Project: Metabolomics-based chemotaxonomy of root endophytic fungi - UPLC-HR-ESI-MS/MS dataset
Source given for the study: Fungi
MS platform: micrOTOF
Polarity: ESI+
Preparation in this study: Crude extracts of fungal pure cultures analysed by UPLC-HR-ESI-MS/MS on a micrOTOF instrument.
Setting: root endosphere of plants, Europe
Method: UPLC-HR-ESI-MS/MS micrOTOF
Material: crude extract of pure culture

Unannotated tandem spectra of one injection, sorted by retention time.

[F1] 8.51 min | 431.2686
411.683 355
411.657 280
399.240 275
381.225 448
211.092 275
203.177 999
191.069 556
179.061 733
161.127 336
147.112 443
133.097 271
107.085 252
95.086 373
95.080 383

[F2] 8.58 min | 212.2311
207.070 550
166.074 795
166.049 652
147.043 999
144.895 612
142.065 591
137.046 918
131.090 734
115.049 816
112.024 652
107.046 489
95.093 632
95.086 877
95.080 571

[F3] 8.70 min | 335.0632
266.289 695
197.050 652
191.095 760
177.078 652
177.061 695
173.128 739
171.071 760
158.981 999
143.089 673
129.069 760
121.024 630
109.099 869
96.092 652
96.086 739

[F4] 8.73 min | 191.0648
189.064 624
163.067 468
162.023 390
147.035 999
146.044 453
144.040 359
144.009 406
135.038 406
123.044 421
121.093 500
118.010 484
106.888 390
105.071 343
103.973 484

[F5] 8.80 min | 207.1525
151.036 256
149.021 309
146.028 989
136.051 999
135.038 769
131.046 664
121.059 330
120.054 947
118.038 256
108.054 272
105.064 659
103.049 905
95.049 319
95.043 246

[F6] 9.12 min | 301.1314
195.075 372
190.043 356
189.047 339
161.054 406
161.046 339
150.023 728
150.015 745
150.007 339
149.029 618
149.021 999
149.013 863
149.006 356
95.086 339
95.080 415

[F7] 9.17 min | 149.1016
131.461 814
131.454 999
131.446 592
97.944 666
97.938 999
97.931 666

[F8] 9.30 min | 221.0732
190.999 475
147.074 557
122.967 573
121.066 393
120.075 655
120.047 884
119.041 442
118.038 410
109.079 606
98.965 737
98.958 999
98.952 606
97.988 442
97.041 410

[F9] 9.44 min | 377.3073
189.151 192
169.091 232
158.973 199
158.086 199
157.097 999
156.986 232
149.122 284
117.053 232
109.099 278
108.106 245
108.080 225
107.079 404
105.064 271
102.117 199

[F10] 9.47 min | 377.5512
229.122 130
229.036 130
224.141 139
203.023 149
159.110 841
158.094 209
157.097 999
155.074 130
151.052 172
131.097 153
131.046 121
95.086 270
95.080 325
95.074 177

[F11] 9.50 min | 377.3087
250.086 255
233.081 194
230.065 188
229.045 610
207.097 248
202.056 275
201.046 999
187.078 322
157.089 188
151.145 181
108.100 194
102.123 362
100.971 188
100.965 181

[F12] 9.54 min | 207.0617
174.015 189
149.013 307
146.036 301
136.051 254
135.046 467
124.032 219
120.940 160
120.054 431
119.041 160
107.046 278
104.058 248
103.049 999
95.086 183
95.080 189

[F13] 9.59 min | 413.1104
207.070 258
207.060 357
207.051 323
158.997 230
158.989 638
158.981 999
158.973 722
158.965 234
156.994 269
156.986 411
156.978 338
123.115 234
109.099 254
109.093 280

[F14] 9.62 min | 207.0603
148.054 355
146.028 223
144.093 223
136.066 250
135.046 348
131.046 322
123.079 309
120.054 618
118.937 217
118.038 230
115.056 217
114.009 315
113.961 263
103.049 999

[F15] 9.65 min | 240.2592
173.095 699
169.091 699
169.083 999
169.074 899
165.069 749
165.060 874
165.052 699
114.987 649
107.092 774
102.953 674
102.136 724
102.130 924
102.123 774
100.927 799

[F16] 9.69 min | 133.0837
125.110 235
100.952 588
100.946 999
100.939 705
100.933 235

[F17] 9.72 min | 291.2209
287.334 645
269.064 562
194.074 666
192.054 812
178.077 583
149.060 666
136.051 687
135.112 603
133.112 812
131.075 541
117.948 583
107.079 999
103.127 708
102.123 666

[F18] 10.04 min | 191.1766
189.047 724
147.035 999
133.075 874
128.961 375
118.038 774

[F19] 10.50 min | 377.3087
219.092 161
198.989 146
196.115 161
195.102 151
186.133 172
159.110 616
158.102 207
157.097 999
156.978 278
155.082 222
107.085 313
97.103 146
97.097 161
95.080 136

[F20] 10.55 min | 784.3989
649.876 679
542.861 360
465.841 380
411.683 999
411.657 679
377.304 430
337.016 490
335.037 989
303.068 420
290.973 330
262.150 519
244.116 919
211.138 370
133.082 330

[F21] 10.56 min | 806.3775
806.372 571
649.876 523
649.844 619
623.374 392
411.760 856
411.683 904
411.657 999
362.198 464
362.186 571
335.106 392
327.362 428
262.139 416
262.129 559
133.082 392

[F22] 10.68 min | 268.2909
189.055 749
189.047 976
189.038 999
189.029 704
171.037 726
161.062 681
149.021 795
137.128 749
120.089 818
120.082 681
113.008 863
107.092 681
101.061 749
95.105 704

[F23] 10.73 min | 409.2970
364.268 409
364.256 572
364.244 445
363.275 581
363.263 999
363.251 790
294.135 454
294.124 518
177.095 436
173.120 418
159.126 427
159.118 636
159.110 481
96.086 390

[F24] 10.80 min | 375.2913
285.003 515
264.190 394
252.220 454
250.176 500
213.990 379
213.154 409
213.117 500
172.986 439
157.089 999
121.010 500
116.066 409
109.112 651
104.960 424
102.053 500

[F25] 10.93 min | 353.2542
269.116 293
224.027 697
223.039 586
222.035 999
184.982 284
158.997 266
141.989 266
141.966 339
129.062 321
107.085 293
95.092 293
95.086 669
95.080 788
95.074 458

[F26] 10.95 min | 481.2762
481.278 999
444.354 308
411.760 666
411.683 400
411.657 599
355.222 358
355.210 691
355.198 616
355.186 350
267.150 266
244.265 283
208.049 308
201.028 325
149.114 266

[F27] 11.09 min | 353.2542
222.035 221
222.026 238
110.103 181
110.096 178
109.086 188
109.079 174
96.098 158
96.092 302
96.086 315
95.099 158
95.092 583
95.086 999
95.080 942
95.074 392

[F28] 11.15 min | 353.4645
254.039 382
135.112 485
109.106 676
109.099 720
102.123 441
97.097 478
96.086 573
96.080 779
96.074 624
95.092 698
95.086 999
95.080 881
95.074 617
95.068 411

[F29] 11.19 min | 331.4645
185.146 276
123.115 300
109.099 487
109.093 537
109.086 330
107.079 271
97.110 315
97.103 664
97.097 659
97.091 280
95.092 487
95.086 930
95.080 999
95.074 596

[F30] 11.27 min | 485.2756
485.271 999
411.760 343
411.683 593
411.657 624
299.166 281
267.192 281
241.060 289
239.062 289
209.103 265
151.114 281
125.103 312
125.096 398
125.088 281
121.100 265

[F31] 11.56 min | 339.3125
121.093 614
111.085 375
109.099 999
107.085 853
97.110 531
97.103 833
97.097 838
97.091 639
97.085 409
97.072 409
97.066 463
95.086 385
95.080 546
95.074 424

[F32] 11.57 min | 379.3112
304.329 512
295.072 329
225.131 426
160.113 792
159.094 439
157.089 853
150.132 426
135.112 999
133.097 439
123.108 597
122.095 402
111.085 426
98.076 390
98.070 317

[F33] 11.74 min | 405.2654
263.138 430
260.128 372
245.149 488
245.139 378
191.087 360
149.145 401
149.137 773
149.130 999
149.122 743
109.106 424
109.099 378
95.092 459
95.086 784
95.080 738

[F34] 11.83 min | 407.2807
365.275 802
283.162 646
255.123 999
254.140 385
251.132 438
229.141 326
228.143 449
201.118 572
189.125 331
183.112 673
97.072 422
97.066 887
97.060 988
97.053 609

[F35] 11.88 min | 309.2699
306.282 180
227.137 263
217.048 285
190.052 225
189.055 999
188.994 173
175.031 158
174.980 203
171.112 173
120.954 188
116.971 173
107.085 165
98.088 210
98.082 143

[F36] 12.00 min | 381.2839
377.329 733
216.992 710
213.164 755
213.154 999
213.145 710
181.115 644
177.163 799
153.135 644
122.081 644
110.103 799
109.119 932
109.112 666
102.123 710
102.117 644

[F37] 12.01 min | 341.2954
189.047 342
149.122 310
135.127 259
121.093 305
109.099 539
107.079 678
103.075 290
97.110 409
97.103 844
97.097 999
97.091 575
95.086 450
95.080 513
95.074 310

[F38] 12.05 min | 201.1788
174.107 391
174.099 652
174.091 608
155.882 695
114.960 348
114.953 391
96.941 434
96.934 956
96.928 999
96.922 391
95.043 391
95.037 825
95.031 912
95.024 391

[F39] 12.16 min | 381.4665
160.113 333
159.110 308
126.128 333
109.106 375
109.099 341
96.098 541
96.092 999
96.086 982
96.080 558
96.061 308
95.092 383
95.086 758
95.080 749
95.074 341

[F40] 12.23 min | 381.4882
277.251 410
224.160 438
213.192 329
210.124 438
195.111 370
157.097 698
137.135 329
117.067 370
109.020 561
102.130 575
97.097 301
96.092 547
96.086 999
96.080 712

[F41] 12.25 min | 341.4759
233.216 446
233.207 425
151.137 468
151.130 617
151.122 489
126.964 425
111.085 404
111.078 617
97.103 553
97.097 893
97.091 723
95.086 595
95.080 999
95.074 723

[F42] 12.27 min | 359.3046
262.849 191
111.112 168
111.105 191
109.112 342
109.106 404
109.099 270
97.103 359
97.097 404
97.091 213
95.099 196
95.092 483
95.086 920
95.080 999
95.074 544

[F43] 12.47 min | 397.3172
283.023 517
249.163 539
225.160 517
212.145 517
211.138 528
199.141 999
195.102 735
187.130 586
184.128 873
159.110 678
157.097 964
107.079 655
95.086 700
95.080 746

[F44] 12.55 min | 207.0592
177.044 602
151.997 514
151.028 441
149.013 602
145.959 411
136.051 999
135.031 529
131.046 779
120.054 955
118.017 441
108.054 720
105.038 455
103.095 455
103.049 529

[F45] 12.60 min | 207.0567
137.076 856
103.049 999
96.941 321
96.934 892
96.928 928
96.922 392

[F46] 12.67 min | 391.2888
267.171 506
267.161 519
252.190 466
252.179 466
181.115 466
181.107 786
181.098 999
181.090 799
137.128 599
137.120 519
125.117 480
123.129 480
107.085 639
107.079 559

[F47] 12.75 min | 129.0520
100.423 458
100.417 999
100.410 833

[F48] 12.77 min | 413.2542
411.682 823
411.657 744
411.335 999
285.164 490
241.030 500
207.051 284
181.124 294
158.973 450
149.153 372
147.105 343
147.089 362
133.082 519
121.100 304
102.123 783

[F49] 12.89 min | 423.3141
411.760 282
411.682 424
411.657 363
366.271 348
365.275 333
299.177 338
298.178 999
283.162 383
268.189 252
267.161 726
266.155 631
251.142 262
228.133 338
209.122 419

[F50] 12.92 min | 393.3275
265.120 405
249.153 607
247.132 519
227.137 417
199.105 506
197.121 405
183.104 607
173.120 392
163.148 455
149.153 519
149.021 999
138.126 455
135.120 379
109.099 822

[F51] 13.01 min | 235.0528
189.047 729
165.060 621
102.123 999

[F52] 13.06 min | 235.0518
155.898 104
115.056 208
102.123 999
102.104 402

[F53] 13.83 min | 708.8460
649.844 444
510.450 460
411.682 793
411.657 571
377.329 634
377.316 809
377.304 507
276.268 491
276.258 793
276.247 999
276.236 738
199.159 476
117.081 666
117.074 555

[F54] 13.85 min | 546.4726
542.358 160
513.295 170
483.482 220
411.760 679
411.682 999
411.657 759
319.266 200
233.944 140
227.204 280
165.060 430
103.127 160
102.130 849

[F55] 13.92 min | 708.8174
705.515 369
649.941 476
649.844 856
643.529 511
433.285 749
411.760 666
411.682 999
411.657 809
377.304 547
277.198 511
262.242 452
219.215 678
133.060 416
111.105 380
